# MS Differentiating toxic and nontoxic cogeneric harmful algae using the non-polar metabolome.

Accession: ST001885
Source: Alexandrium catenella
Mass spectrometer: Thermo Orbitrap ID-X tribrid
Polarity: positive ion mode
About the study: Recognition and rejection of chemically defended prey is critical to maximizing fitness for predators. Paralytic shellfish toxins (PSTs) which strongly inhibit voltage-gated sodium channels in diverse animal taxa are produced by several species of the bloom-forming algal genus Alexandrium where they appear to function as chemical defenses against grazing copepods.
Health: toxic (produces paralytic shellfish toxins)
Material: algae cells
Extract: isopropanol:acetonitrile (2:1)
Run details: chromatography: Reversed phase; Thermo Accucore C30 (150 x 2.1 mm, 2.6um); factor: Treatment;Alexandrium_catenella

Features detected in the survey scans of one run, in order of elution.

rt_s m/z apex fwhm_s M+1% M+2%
425 810.697 6.0e5 6 61 -
425 888.765 5.8e5 3 - -
425 944.735 4.5e5 7 68 -
425 1155.327 2.1e6 4 106 82
425 888.729 1.2e6 3 68 -
425 958.807 9.0e5 3 76 -
425 1170.343 8.2e5 3 44 -
425 536.577 7.4e5 3 - -
425 804.671 6.3e5 3 74 -
425 932.792 6.3e5 3 42 -
425 493.408 5.7e5 21 - -
425 1156.347 5.6e5 3 64 -
425 1232.886 4.9e5 5 91 -
426 928.760 1.2e6 7 - -
426 810.661 7.5e5 6 59 -
426 965.800 6.8e5 5 - -
426 972.823 6.3e5 3 66 -
426 940.787 4.9e5 3 - -
426 1169.342 4.5e5 3 - -
426 943.737 3.9e5 4 - -
427 990.797 9.2e5 5 79 -
427 760.645 7.2e5 3 45 -
427 998.787 5.3e5 3 82 -
427 1008.802 3.1e6 3 72 37
427 1082.817 2.6e6 3 77 37
427 943.679 2.5e6 2 77 28
427 1017.694 2.5e6 3 61 24
427 1022.817 2.2e6 2 77 26
427 904.760 2.0e6 3 65 -
427 642.603 1.9e6 3 41 -
427 1096.833 1.9e6 3 81 -
427 966.755 1.6e6 3 91 -
427 1040.770 1.5e6 3 80 -
427 878.745 1.2e6 3 58 -
427 762.661 8.0e5 3 68 -
427 914.173 7.8e5 3 - -
427 997.805 6.7e5 2 - -
427 647.559 6.6e5 2 - -
427 909.716 6.4e5 4 - -
427 924.708 6.1e5 5 - -
427 1395.101 5.4e5 3 122 64
427 1080.823 5.4e5 4 95 -
427 1039.750 4.1e5 2 - -
427 950.723 4.1e5 3 73 -
428 1058.817 2.5e6 3 81 39
428 885.716 2.0e6 3 - -
428 1072.833 1.9e6 3 68 24
428 859.700 1.6e6 4 - -
428 1374.936 1.3e6 2 82 -
428 1393.121 1.3e6 5 103 -
428 950.838 1.3e6 3 74 -
428 994.698 1.3e6 3 - -
428 1016.770 1.2e6 2 92 -
428 924.823 1.0e6 2 - -
428 920.770 9.6e5 7 - -
428 908.792 9.5e5 3 64 -
428 964.854 8.2e5 3 - -
428 832.739 6.6e5 2 - -
428 842.636 6.0e5 5 - -
428 1018.864 1.2e6 6 88 -
428 1033.884 4.5e5 3 - -
428 1352.078 4.2e5 3 - -
429 866.635 4.2e6 6 - -
429 948.786 4.1e6 3 60 -
429 1832.383 1.1e6 2 - -
429 1299.032 7.1e5 6 - -
429 1808.386 6.8e5 2 - -
429 1782.370 1.1e6 5 - -
429 1182.948 1.1e6 3 - -
429 799.664 9.4e5 5 - -
429 1341.079 7.5e5 3 78 -
429 1723.404 5.5e5 2 - -
429 881.606 5.5e5 6 - -
430 595.472 2.0e6 3 30 -
430 982.750 1.3e6 4 87 -
430 917.742 1.2e6 5 - -
430 1857.396 1.1e6 6 104 68
430 907.621 5.1e5 6 - -
430 894.248 5.1e5 4 - -
430 962.781 3.3e6 4 71 -
430 914.708 2.9e6 6 - -
430 1734.290 2.6e6 4 96 83
430 927.719 2.0e6 3 53 -
430 173.448 2.0e6 4 - -
430 1760.305 1.7e6 4 160 100
430 867.638 1.4e6 6 - -
430 569.456 1.2e6 4 - -
430 1007.847 1.2e6 3 - -
430 983.789 9.2e5 6 - -
430 945.609 8.2e5 3 - -
430 1710.283 8.1e5 4 - -
430 942.776 7.9e5 3 - -
430 1708.274 6.5e5 4 - -
430 879.231 5.9e5 4 - -
430 889.767 5.5e5 4 - -
430 1851.493 5.3e5 6 - -
431 928.739 1.9e6 4 72 -
431 798.661 1.7e6 5 - -
431 848.677 1.4e6 5 78 -
431 1006.844 1.0e6 4 - -
431 338.342 6.7e5 29 - -
431 1009.768 4.8e5 3 - -
431 1056.820 4.4e5 5 - -
431 173.449 1.5e6 4 - -
431 960.735 1.1e6 7 - -
431 902.723 9.4e5 5 84 -
431 1807.381 8.0e5 2 - -
431 959.635 6.5e5 5 - -
431 908.625 5.3e5 5 - -
432 913.711 3.8e6 5 - -
432 864.765 3.6e6 3 55 21
432 838.750 2.2e6 3 42 -
432 1835.407 7.5e5 3 - -
432 1032.859 6.1e5 3 - -
433 980.791 3.0e6 7 79 -
433 1034.817 1.8e6 3 72 -
433 1883.412 1.3e6 2 121 85
433 1024.854 1.3e6 6 57 -
433 1048.833 1.3e6 3 86 40
433 969.694 9.8e5 2 86 -
433 933.716 8.6e5 6 - -
433 1255.361 4.5e5 2 - -
433 1229.345 3.0e6 3 118 89
433 912.765 2.6e6 7 57 -
433 959.731 2.0e6 4 - -
433 1244.362 6.9e5 2 76 -
434 1042.786 2.9e6 3 67 -
434 922.771 2.2e6 4 82 23
434 992.849 2.0e6 3 46 -
434 1008.802 1.7e6 3 45 -
434 956.782 1.5e6 3 - -
434 1006.865 1.1e6 3 - -
434 856.703 9.0e5 3 71 -
434 1022.817 7.2e5 3 95 -
434 943.679 6.4e5 2 79 -
434 1006.808 5.5e5 7 - -
434 922.786 1.7e6 4 67 30
434 906.776 1.1e6 5 60 -
434 1365.090 8.9e5 3 73 -
434 844.651 8.6e5 3 - -
434 493.408 6.2e5 3 - -
434 1501.967 5.3e5 3 - -
434 894.754 4.3e5 7 - -
434 1410.120 4.2e5 4 - -
434 1022.871 4.1e5 7 - -
434 1810.399 4.1e5 5 - -
435 786.701 3.6e6 3 51 13
435 908.770 3.1e6 3 58 -
435 964.796 2.0e6 9 80 -
435 800.716 2.0e6 4 54 -
435 1407.137 1.4e6 4 104 40
435 824.677 1.3e6 8 69 -
435 1886.429 1.1e6 4 114 41
435 943.736 1.0e6 8 - -
435 843.648 9.0e5 5 - -
435 1008.856 6.4e5 10 - -
435 967.815 5.1e5 4 - -
435 860.734 5.0e5 4 - -
435 1860.415 4.8e5 3 163 -
435 1025.784 4.8e5 8 - -
435 935.635 3.8e5 4 - -
435 867.647 4.0e6 4 66 26
435 1759.381 3.7e6 3 129 73
435 1733.365 3.3e6 3 122 79
435 918.745 1.4e6 4 43 -
435 1738.320 1.2e6 3 98 -
435 786.638 9.6e5 2 - -
435 760.622 8.9e5 3 41 -
435 1707.350 8.7e5 3 98 97
435 909.637 7.2e5 3 40 -
435 882.719 4.9e5 3 - -
435 361.222 4.6e5 13 - -
435 1767.348 4.5e5 3 - -
436 900.707 1.9e6 5 86 -
436 850.692 1.7e6 4 49 -
436 876.708 1.6e6 4 55 23
436 1764.336 1.4e6 3 97 -
436 886.750 1.2e6 4 79 -
436 908.734 1.2e6 4 81 -
436 917.723 6.4e5 7 73 -
436 841.689 6.0e5 4 68 -
436 932.828 3.7e6 4 69 19
436 890.780 1.2e6 6 65 -
436 1657.335 1.0e6 2 83 49
436 1325.027 6.2e5 3 84 -
436 1632.322 5.6e5 2 - -
436 1379.962 4.9e5 4 - -
436 961.651 4.6e5 3 57 -
436 1684.353 4.3e5 6 - -
437 1376.952 2.6e6 3 92 37
437 906.812 2.5e6 4 52 19
437 762.661 2.5e6 3 54 12
437 791.616 2.0e6 4 58 -
437 946.843 2.0e6 4 78 24
437 867.705 1.1e6 4 67 -
437 920.828 9.7e5 4 89 -
437 774.661 8.9e5 4 48 -
437 1862.432 6.8e5 2 69 -
437 1662.290 4.9e5 2 112 -
437 868.760 4.9e5 6 - -
437 969.773 4.8e5 3 - -
437 842.725 4.7e5 4 - -
437 869.764 4.4e5 3 - -
437 810.719 4.2e5 3 - -
437 842.745 4.1e5 4 - -
438 870.755 3.5e6 3 68 23
438 912.708 3.4e6 4 71 -
438 1421.153 1.4e6 3 94 71
438 458.420 7.7e5 9 - -
438 698.630 7.0e5 3 - -
438 956.828 6.4e5 3 35 -
438 1024.781 6.3e5 6 - -
438 1025.836 6.3e5 4 - -
438 1407.065 5.7e5 4 101 -
438 870.718 5.6e5 3 - -
438 1549.128 5.1e5 4 98 73
438 1032.860 4.6e5 6 - -
438 1074.849 3.7e6 3 72 30
438 995.710 3.2e6 3 67 37
438 882.755 1.7e6 3 64 -
438 962.781 1.2e6 6 73 -
438 896.770 9.6e5 6 65 -
438 1452.984 9.3e5 3 107 -
438 980.828 9.2e5 6 71 -
438 995.846 5.4e5 3 - -
438 1423.133 4.9e5 3 105 -
438 942.723 4.9e5 3 - -
438 992.828 4.0e5 7 - -
439 1124.864 2.9e6 3 94 37
439 834.755 2.1e6 4 55 -
439 764.677 2.1e6 4 69 18
439 1068.801 2.0e6 3 94 39
439 492.405 2.0e6 15 - -
439 1006.843 1.7e6 4 74 -
439 824.713 1.6e6 3 78 -
439 1379.106 1.2e6 4 101 -
439 479.392 1.2e6 14 - -
439 1020.859 1.1e6 3 72 -
439 838.729 1.1e6 3 58 -
439 848.770 1.1e6 4 55 -
439 1416.031 7.7e5 4 74 51
439 952.739 7.5e5 5 49 -
439 817.632 7.4e5 4 44 -
439 1142.368 5.8e5 2 62 54
439 1061.699 5.0e5 3 - -
439 998.781 5.0e5 4 - -
439 754.635 4.7e5 4 - -
439 436.342 4.4e5 9 - -
439 755.638 4.1e5 3 - -
439 910.750 1.9e6 7 - -
439 966.755 1.0e6 4 - -
439 870.666 9.4e5 6 - -
439 1402.968 8.2e5 4 96 71
439 893.743 5.0e5 3 - -
439 1087.852 4.8e5 5 - -
439 1318.380 4.2e5 4 97 103
439 1033.863 4.1e5 3 - -
439 725.649 3.9e5 7 - -
440 1303.364 1.8e6 3 85 19
440 926.723 1.3e6 5 82 -
440 1938.463 8.9e5 3 82 -
440 1328.067 7.4e5 5 - -
440 1306.384 5.7e5 3 - -
440 1888.447 4.6e5 4 - -
440 737.608 4.0e5 3 - -
440 1304.386 3.8e5 3 91 -
440 1305.364 2.2e6 3 60 42
440 1767.356 5.1e5 3 - -
440 1937.460 4.4e5 3 - -
441 970.786 1.7e6 4 83 -
441 935.653 1.0e6 4 50 -
441 843.647 8.8e5 5 - -
441 1790.352 7.9e5 3 169 97
441 921.773 4.3e5 4 - -
441 1811.413 3.3e6 3 154 -
441 908.771 3.2e6 4 70 -
441 948.801 2.3e6 5 80 23
441 1785.397 2.2e6 3 129 91
441 922.785 1.7e6 6 58 -
441 975.820 1.3e6 2 - -
441 1816.368 1.3e6 3 134 -
441 1762.400 1.2e6 4 - -
441 1736.385 8.5e5 4 - -
441 867.785 8.2e5 3 - -
441 987.666 5.6e5 4 - -
441 770.666 5.3e5 3 48 -
442 850.692 1.9e6 4 61 -
442 750.661 1.1e6 4 43 -
442 1327.063 1.0e6 4 - -
442 724.645 6.5e5 7 - -
442 1510.153 6.3e5 4 118 -
442 1563.143 6.0e5 6 93 69
442 845.654 5.7e5 4 - -
442 1018.828 4.8e5 5 55 -
442 1741.339 3.8e5 3 - -
443 869.663 1.1e6 7 - -
443 877.711 7.6e5 4 - -
443 800.677 7.4e5 6 53 -
443 1428.983 4.4e5 3 96 -
443 478.389 4.5e6 14 - -
443 872.771 3.4e6 4 55 27
443 913.747 2.0e6 3 - -
443 978.869 1.3e6 3 76 -
443 817.711 1.1e6 2 - -
443 934.807 1.0e6 3 52 -
443 887.732 1.0e6 3 - -
443 1186.900 6.4e5 6 116 30
443 992.885 6.2e5 3 - -
443 1685.366 5.8e5 3 106 100
443 952.854 5.4e5 3 70 -
443 1151.883 4.4e5 2 - -
444 793.632 2.5e6 3 49 -
444 791.686 1.2e6 3 - -
444 971.710 6.6e5 2 - -
444 1136.864 6.3e5 3 111 -
444 1575.142 5.7e5 4 123 -
444 1430.046 5.7e5 3 - -
444 936.823 5.4e5 4 91 -
444 898.786 4.2e5 2 - -
444 1447.158 4.2e5 3 98 -
444 1536.168 4.1e5 3 - -
444 992.770 3.8e6 3 79 -
444 978.754 2.3e6 3 90 27
444 845.663 9.5e5 2 53 -
444 1050.849 7.1e5 9 - -
444 868.739 7.0e5 4 70 -
444 1662.369 4.0e5 3 - -
445 1505.015 3.5e6 3 107 60
445 910.786 3.4e6 4 60 22
445 919.758 3.0e6 3 39 -
445 842.714 2.8e6 4 - -
445 924.802 2.0e6 3 72 -
445 1644.124 1.2e6 3 85 54
445 946.786 1.2e6 5 76 -
445 932.771 5.1e5 6 - -
445 1768.363 4.4e5 7 - -
446 1763.410 2.5e6 4 133 86
446 1818.382 1.2e6 4 121 75
446 867.718 9.9e5 6 - -
446 964.796 8.9e5 4 - -
446 1714.398 8.4e5 6 - -
446 956.791 8.2e5 7 74 -
446 1216.387 7.9e5 3 109 -
446 1405.110 7.0e5 3 60 -
446 1842.383 6.0e5 4 168 -
446 931.750 5.8e5 4 - -
446 1001.780 5.1e5 2 - -
446 1794.376 4.1e5 7 - -
446 173.448 1.6e6 5 - -
446 1393.121 1.2e6 5 79 52
446 1761.396 1.1e6 4 135 -
446 969.759 9.4e5 5 - -
446 712.645 8.3e5 4 63 -
446 1868.399 6.8e5 4 173 -
446 1468.061 4.2e5 3 117 -
447 1811.413 4.2e6 3 125 -
447 1787.411 3.5e6 3 127 -
447 1001.836 3.0e6 4 46 -
447 1307.016 1.6e6 4 116 52
447 1785.397 1.3e6 3 99 -
447 981.765 1.1e6 5 59 -
447 982.786 9.4e5 5 - -
447 1890.462 8.8e5 4 77 -
447 1378.384 6.1e5 4 87 93
447 372.319 4.8e5 10 - -
447 996.801 2.8e6 4 75 -
447 826.692 2.5e6 4 56 14
447 1034.838 7.3e5 4 - -
448 892.797 3.8e6 4 48 15
448 902.723 3.5e6 4 58 -
448 1027.843 2.7e6 4 - -
448 893.663 2.3e6 5 68 -
448 1037.836 1.1e6 4 - -
448 983.789 1.0e6 6 - -
448 948.703 7.9e5 5 - -
448 1687.378 7.2e5 2 - -
448 595.472 7.1e5 5 - -
448 1711.381 5.9e5 7 101 -
448 1851.483 5.3e5 4 - -
448 982.807 4.7e5 9 65 -
448 897.752 4.6e5 3 - -
449 852.708 2.1e6 4 60 -
449 815.547 2.0e6 4 37 -
449 1430.046 1.7e6 4 63 30
449 866.781 1.6e6 4 46 -
449 1737.397 1.6e6 4 139 70
449 1018.786 1.5e6 4 81 -
449 961.668 1.0e6 6 67 -
449 1051.852 6.4e5 9 - -
449 897.773 4.1e5 3 - -
449 898.786 4.0e6 4 76 22
449 1544.093 3.1e6 4 131 65
449 1068.801 2.5e6 3 74 39
449 871.758 4.5e5 2 - -
450 842.724 1.8e6 4 68 -
450 1076.864 1.1e6 3 73 -
450 1036.833 1.1e6 9 - -
450 808.739 1.0e6 3 44 -
450 1435.096 8.3e5 3 100 43
450 950.802 5.5e5 4 - -
